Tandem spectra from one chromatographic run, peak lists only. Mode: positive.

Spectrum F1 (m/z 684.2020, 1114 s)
strong (>30%): 149.0449 221.0840 225.0428 341.0182 355.0700 359.0283 429.0886
medium (5-30%): 167.0553 223.0641 239.0948 281.0511 285.0095 299.0622 400.9851 418.9933 475.0027

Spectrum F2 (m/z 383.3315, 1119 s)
strong (>30%): 247.2459 323.0800 365.3545
medium (5-30%): 149.1479 157.1935 163.1369 177.1767 251.2204 256.8681 285.3513 295.3695 301.3647 324.2232 325.3712 327.2491 337.3685 338.9131 347.3882
weak (<5%): 179.1982 193.2168 299.2666 355.4225

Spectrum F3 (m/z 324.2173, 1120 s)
strong (>30%): 280.2094 307.2684 308.2570
medium (5-30%): 193.2456 213.0666 237.2158 251.2532 265.2072 267.1922 279.2387 289.3228
weak (<5%): 151.1360 225.2072 261.2953 268.2225

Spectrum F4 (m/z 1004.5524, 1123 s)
strong (>30%): 777.6377 819.6499 968.2844 986.6366 987.7118
medium (5-30%): 459.4451 493.4142 535.2261 535.8588 865.8253 901.6021 906.6812 907.3903 919.3922 936.9240 944.7456 958.7064 969.5165 973.4835 982.8767 988.9061 996.2292

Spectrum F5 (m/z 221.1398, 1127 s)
strong (>30%): 165.2003 203.1901
medium (5-30%): 98.9002 147.1064 166.0261 175.2032 177.0844 179.2222 193.1398 204.1471
weak (<5%): 157.1745

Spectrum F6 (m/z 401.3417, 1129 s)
strong (>30%): 342.3750 365.3402 383.3912 384.4242
medium (5-30%): 85.1044 255.2618 257.2195 271.2036 285.2673 311.3356 327.2825 329.3367 339.3569 341.3102 355.3438 356.1828 392.9974
weak (<5%): 197.2068 199.1964 297.1822 317.2164 328.6592

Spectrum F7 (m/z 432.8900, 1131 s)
strong (>30%): 320.9462 322.9409 415.3546 416.3193
medium (5-30%): 209.0792 211.0466 275.2806 307.3002 318.9479 373.2699 375.2574 396.7080 397.3478 414.4524
weak (<5%): 154.2010

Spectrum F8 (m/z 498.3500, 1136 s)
strong (>30%): 104.1072 184.0733 185.0771 186.0777
medium (5-30%): 105.1104 442.2207 480.3356

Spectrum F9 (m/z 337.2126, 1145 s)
strong (>30%): 277.2692 319.3804
medium (5-30%): 203.0604 221.2403 237.2296 252.2650 279.1280 295.3482 301.2680 320.3481
weak (<5%): 223.2184 235.1743 251.3145 263.2425 309.2887 321.3383

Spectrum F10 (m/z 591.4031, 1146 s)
strong (>30%): 533.4677 573.4411 574.4615
medium (5-30%): 489.3535 505.4992 531.2671 547.4176 556.3544 582.7451
weak (<5%): 436.8943 479.7502 503.4120 504.2433 532.4463 534.3336 583.6696

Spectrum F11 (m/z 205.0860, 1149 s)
strong (>30%): 110.9633 131.9189 162.9260 166.8937 170.9492 193.0842 205.0863

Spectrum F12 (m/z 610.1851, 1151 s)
strong (>30%): 221.0840 285.0097 355.0698
medium (5-30%): 149.0448 239.0947 266.9992 281.0510 299.0617 344.9761 400.9842 415.0368 418.9948
weak (<5%): 167.0553

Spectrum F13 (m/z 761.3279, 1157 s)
strong (>30%): 184.0731
medium (5-30%): 149.0451 185.0773 221.0853 281.0507 299.0598 300.0616 301.0604 356.0751 357.0662 360.0268 361.0262 418.0305 602.9574 686.2036
weak (<5%): 96.9648 249.7433 302.0635 357.8749 377.8146 559.2004 690.0477

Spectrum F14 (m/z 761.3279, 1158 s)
strong (>30%): 184.1474 281.1340 282.0797 283.1879 430.2290 431.3762 432.2165 504.2601 505.4132 506.2635 663.4098 701.3862 717.5273 735.2205 743.6808 744.6694 752.3367
medium (5-30%): 355.1566 455.4095 567.6825 596.6396 725.5073

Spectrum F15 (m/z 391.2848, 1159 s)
strong (>30%): 113.1066 149.0166 279.1963
medium (5-30%): 167.0121 261.2480 373.3955
weak (<5%): 149.8468 374.4339

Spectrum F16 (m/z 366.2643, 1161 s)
strong (>30%): 309.1630 348.3565 349.3389
medium (5-30%): 123.1393 153.1462 183.9891 236.1654 288.9278 292.2848 306.2403 307.3310 310.3181 323.2159 350.3110 358.1998
weak (<5%): 280.2280 322.2704 324.0844 325.3679 357.2361

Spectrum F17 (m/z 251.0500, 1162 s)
strong (>30%): 233.2314
medium (5-30%): 117.0704 132.1757 163.0894 175.1951 191.1782 205.2119 215.2448

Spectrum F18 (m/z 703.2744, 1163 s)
strong (>30%): 617.3123
medium (5-30%): 149.0095 199.1719 235.1283 383.1794 469.3784 503.4130 531.2308 618.3201 685.4717 686.5511

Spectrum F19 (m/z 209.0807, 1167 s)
strong (>30%): 149.0099 167.0164 191.0627
medium (5-30%): 149.9032 192.1910
weak (<5%): 151.1343 168.0003

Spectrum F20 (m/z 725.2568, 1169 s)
strong (>30%): 627.7568 699.4269 707.3481 708.4592
medium (5-30%): 301.1236 546.7987 554.1515 560.5544 605.8722 616.5673 627.0359 632.6761 637.1704 646.7729 662.4689 665.3207 666.5397 667.6040 681.3002 689.6294 695.4447 716.9594

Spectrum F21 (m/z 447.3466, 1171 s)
strong (>30%): 141.0950 289.1211 307.2420 429.3523 431.2222
medium (5-30%): 85.0674 99.0973 149.0536 167.1138 344.3062 387.2540 388.1339 389.3752 430.3058

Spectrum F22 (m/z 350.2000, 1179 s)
strong (>30%): 251.1826
medium (5-30%): 239.1848 252.1584

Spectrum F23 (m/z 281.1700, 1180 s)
strong (>30%): 206.1136 207.0984 263.2206
medium (5-30%): 149.0879 150.0255 151.0461 205.1316 235.2471 245.2076
weak (<5%): 239.1746 264.2429

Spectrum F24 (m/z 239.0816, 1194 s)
strong (>30%): 133.1163 179.1946 221.1586
medium (5-30%): 111.0930 113.1297 123.1559 137.1553 151.1578 155.1201 161.1654 163.2054 165.1903 177.1115 181.1201 197.1657 203.1219 222.1136
weak (<5%): 180.1803

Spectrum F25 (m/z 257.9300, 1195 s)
strong (>30%): 240.2975
medium (5-30%): 90.1246 194.1640 197.2159 200.1668 216.2062 223.2307 231.2313 242.7963
weak (<5%): 110.1173 142.9561

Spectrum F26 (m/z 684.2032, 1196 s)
strong (>30%): 149.0447 221.0838 341.0177 355.0696 359.0280 429.0881
medium (5-30%): 167.0551 223.0636 225.0424 239.0944 281.0507 285.0095 299.0617 400.9838 418.9927 475.0027

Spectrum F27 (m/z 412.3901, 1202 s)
strong (>30%): 128.9531 301.1410
medium (5-30%): 109.9381 119.8632 130.8396 164.9229 165.0842 189.0167 223.1195 223.1328 230.8494 361.0241

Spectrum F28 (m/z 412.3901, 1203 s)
strong (>30%): 394.3203 395.3481
medium (5-30%): 268.2110 269.2522 294.1922 295.2184 297.3190 301.2115 313.2893 326.4059 351.3899 352.3032 353.1633 354.1504 355.1750 367.3667 368.2327 369.1970 370.2813 371.3064 376.1600 377.3419

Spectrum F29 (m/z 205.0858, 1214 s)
strong (>30%): 137.0517 144.1063 163.9669 181.0479 192.2043 192.8726 205.0847

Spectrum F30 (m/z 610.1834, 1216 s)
strong (>30%): 355.0699
medium (5-30%): 149.0449 221.0841 239.0947 281.0510 285.0097 299.0619 400.9845 415.0368 418.9948
weak (<5%): 344.9767

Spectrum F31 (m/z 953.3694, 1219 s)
strong (>30%): 502.4343 633.5258 669.5112 707.7208 742.1888 751.4813 801.3794 802.1927 818.5975 836.2257 850.5703 868.1556 869.1343 890.7306 895.3007 910.2271 922.8071 934.8184 935.7433 936.6047 938.9731 944.7882

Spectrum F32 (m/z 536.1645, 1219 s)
strong (>30%): 149.0448 281.0512 299.0618 415.0370
medium (5-30%): 167.0554 221.0840 223.0634 326.9661 341.0181 344.9763 359.0281
weak (<5%): 225.0425 239.0949

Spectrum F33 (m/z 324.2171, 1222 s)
strong (>30%): 279.2440 307.3843
medium (5-30%): 289.3336 306.3111

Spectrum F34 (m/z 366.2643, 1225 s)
strong (>30%): 348.3665 349.3840
medium (5-30%): 184.1840 226.2709 263.2133 281.0618 306.0042 307.1705 308.3416 309.2673 321.1837 323.0934 325.2015 331.3918 338.7845 340.1245 350.2668
weak (<5%): 123.1406 205.0464 248.2574 282.2467

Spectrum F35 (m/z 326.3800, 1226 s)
strong (>30%): 251.0470 308.3325 309.3866
medium (5-30%): 111.0515 133.1766 153.1361 175.0876 183.2084 207.2566 225.2137 226.2383 239.1938 265.1767 266.1848 268.2251 280.2603 281.2961 284.2408 290.3078 291.3134 298.3244
weak (<5%): 211.2659

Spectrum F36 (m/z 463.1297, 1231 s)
strong (>30%): 107.9664 123.0811 128.9544 185.8643 190.9449 282.7841 293.1817 333.8366 343.1281 366.6505 414.2449 418.4299 446.1156
medium (5-30%): 164.0992

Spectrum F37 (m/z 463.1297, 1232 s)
strong (>30%): 445.4920 446.2504
medium (5-30%): 349.1831 361.1176 375.3524 387.3828 403.1633 405.1719 418.4508 419.4416 420.2681 427.2295 428.5005 431.3466 433.3632 444.4846 454.5386
weak (<5%): 164.9765 195.1662 233.0163 330.2909 344.0793

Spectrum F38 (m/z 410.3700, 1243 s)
strong (>30%): 352.3804 369.1902 392.3342 393.3635 410.3740
medium (5-30%): 307.3748 347.0580 348.2827 350.2140 351.2399 353.2721 368.2540 374.3736 375.2859 394.4032 401.6632
weak (<5%): 127.1396 227.1894 324.7588 325.9130 349.1354

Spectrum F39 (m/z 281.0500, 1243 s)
strong (>30%): 281.0511
medium (5-30%): 149.0230 150.0265 151.0285 265.0205
weak (<5%): 95.0860 103.9403 109.1023 209.9310 220.1732 221.1414 242.9335

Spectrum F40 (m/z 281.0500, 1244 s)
strong (>30%): 206.2380 207.1432 263.2652
medium (5-30%): 150.1090 151.1978 197.2042 205.2132 220.9371 264.3004
weak (<5%): 123.1386

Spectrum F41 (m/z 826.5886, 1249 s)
strong (>30%): 307.2768 809.7139
medium (5-30%): 808.9274

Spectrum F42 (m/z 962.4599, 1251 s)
strong (>30%): 135.0803 227.0830
medium (5-30%): 107.0491 173.0957 191.1064 325.1790

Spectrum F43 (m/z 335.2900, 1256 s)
strong (>30%): 317.3644
medium (5-30%): 95.1311 123.1566 137.1369 165.1579 179.1819 193.2349 195.2159 205.1926 207.2360 209.2389 233.2853 235.2314 251.2206 265.2996 275.3433 279.3165
weak (<5%): 149.1798 203.2347 217.2474 293.3641 318.2282

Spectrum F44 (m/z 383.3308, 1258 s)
strong (>30%): 247.2800 365.3935
medium (5-30%): 109.1439 135.1550 157.1508 161.0900 163.1382 171.1609 217.1677 229.2468 257.3137 271.2691 299.3329 323.2037 327.2338 355.4298 366.4006
weak (<5%): 131.1543 267.3144 285.3064 339.4163 367.2345

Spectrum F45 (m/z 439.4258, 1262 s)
strong (>30%): 352.3478 421.3849 422.3922
medium (5-30%): 239.2406 250.1942 251.2841 285.3046 293.3364 327.3520 376.4195 379.2388 380.2987 381.2198 383.2386 394.4840 395.4705 403.3426
weak (<5%): 337.1850 351.2791 393.4120 404.4428

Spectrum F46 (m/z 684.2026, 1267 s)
strong (>30%): 149.0447 221.0839 225.0425 285.0095 341.0177 355.0695 359.0280
medium (5-30%): 167.0550 184.0734 223.0634 239.0945 266.9984 281.0509 299.0613 324.9854 400.9830 418.9951 429.0874 569.4009

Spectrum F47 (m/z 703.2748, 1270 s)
strong (>30%): 617.3119
medium (5-30%): 199.0683 235.0525 383.1376 433.2492 469.2766 531.1810 618.3199 685.6360
weak (<5%): 148.9517

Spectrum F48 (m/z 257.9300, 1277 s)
strong (>30%): 257.9326
medium (5-30%): 90.0550 223.1330 240.2303
weak (<5%): 114.0284 145.0954 173.8847 210.7818 234.0417

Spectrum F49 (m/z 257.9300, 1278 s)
strong (>30%): 241.2423
medium (5-30%): 169.2035 183.1758 198.2266 213.2520 216.1185 217.0297
weak (<5%): 204.2391

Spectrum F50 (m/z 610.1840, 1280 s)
strong (>30%): 355.0695
medium (5-30%): 149.0447 221.0838 239.0945 281.0511 285.0095 299.0616 400.9842 415.0364 418.9945
weak (<5%): 344.9762

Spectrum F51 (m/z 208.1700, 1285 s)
strong (>30%): 149.1466 150.1780
medium (5-30%): 120.0625 165.0581 167.0758 172.1588 192.0201 193.2400

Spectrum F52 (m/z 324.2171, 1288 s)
strong (>30%): 279.2855
medium (5-30%): 264.2845 289.3360 306.3409 307.3409
weak (<5%): 281.9436

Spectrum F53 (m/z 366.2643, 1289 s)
strong (>30%): 92.9760 95.0861 97.0652 123.0794 128.9534 148.8755 202.9410 297.9651 321.2987 324.8479 331.3269 348.2198 349.3466
medium (5-30%): 90.8752

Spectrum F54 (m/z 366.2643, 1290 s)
strong (>30%): 309.0788 348.2372 349.3621
medium (5-30%): 254.2944 279.1984 305.0558 306.2020 308.3829 321.2992 323.1601 331.3083 334.1505 340.1510 350.3864
weak (<5%): 97.1162 113.0952 226.1942 249.3004 261.2939 322.2456

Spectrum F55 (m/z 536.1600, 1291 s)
strong (>30%): 149.0449 281.0512 299.0619 415.0370
medium (5-30%): 167.0554 221.0842 223.0637 225.0430 281.2474 320.9203 326.9659 341.0183 344.9764 358.8443 359.0286 417.8575 476.8708
weak (<5%): 147.0656 173.0807 239.0947

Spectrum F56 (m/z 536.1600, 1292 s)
strong (>30%): 519.1631
medium (5-30%): 281.0836 503.1467
weak (<5%): 364.2972 476.3606

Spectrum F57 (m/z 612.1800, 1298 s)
strong (>30%): 149.0447 221.0839 285.0093 287.0066 355.0691 356.0709 357.0674
medium (5-30%): 167.0554 222.0846 223.0808 239.0942 269.2474 281.0508 283.0477 286.0102 299.0618 300.0617 301.0587 346.9763 402.9818 417.0346 420.9927

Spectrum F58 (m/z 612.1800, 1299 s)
strong (>30%): 355.1756 356.1491 357.1521
medium (5-30%): 283.2324 373.2156 579.2551 594.5580 595.4814
weak (<5%): 281.2581

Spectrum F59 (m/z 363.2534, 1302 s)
strong (>30%): 99.1139 247.1046 345.2747
medium (5-30%): 149.0533 265.1642 303.2480 307.2336 346.3135
weak (<5%): 266.3194 305.2220

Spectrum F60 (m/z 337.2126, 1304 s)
strong (>30%): 319.3016
medium (5-30%): 123.0751 223.2101 277.2197 279.2622 281.2037 295.2251 320.3885
weak (<5%): 225.2400 249.2231

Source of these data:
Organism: Mus musculus; MERS coronavirus
Instrument: LTQ Orbitrap Velos
Study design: Lipidomics of lungs from hDPP4 transgenic mice infected with mouse-adapted icMERS-CoV at two doses, compared with mock-infected controls, sampled on days 2, 4 and 7. The study is part of a multi-omics compendium of host responses to viral infection.
Preparation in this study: MPLEx chloroform/methanol extraction of lung homogenate; lipid (organic) phase analysed by LC-MS/MS on an LTQ Orbitrap Velos, positive mode, HSS T3 column.
Strain: C57BL/6J-hDPP4
Treatment: icMERS-CoV MA1 infection, 5x10^4 pfu
Dose: 5x10^4 pfu
Time: day 7
Material: lung
Method: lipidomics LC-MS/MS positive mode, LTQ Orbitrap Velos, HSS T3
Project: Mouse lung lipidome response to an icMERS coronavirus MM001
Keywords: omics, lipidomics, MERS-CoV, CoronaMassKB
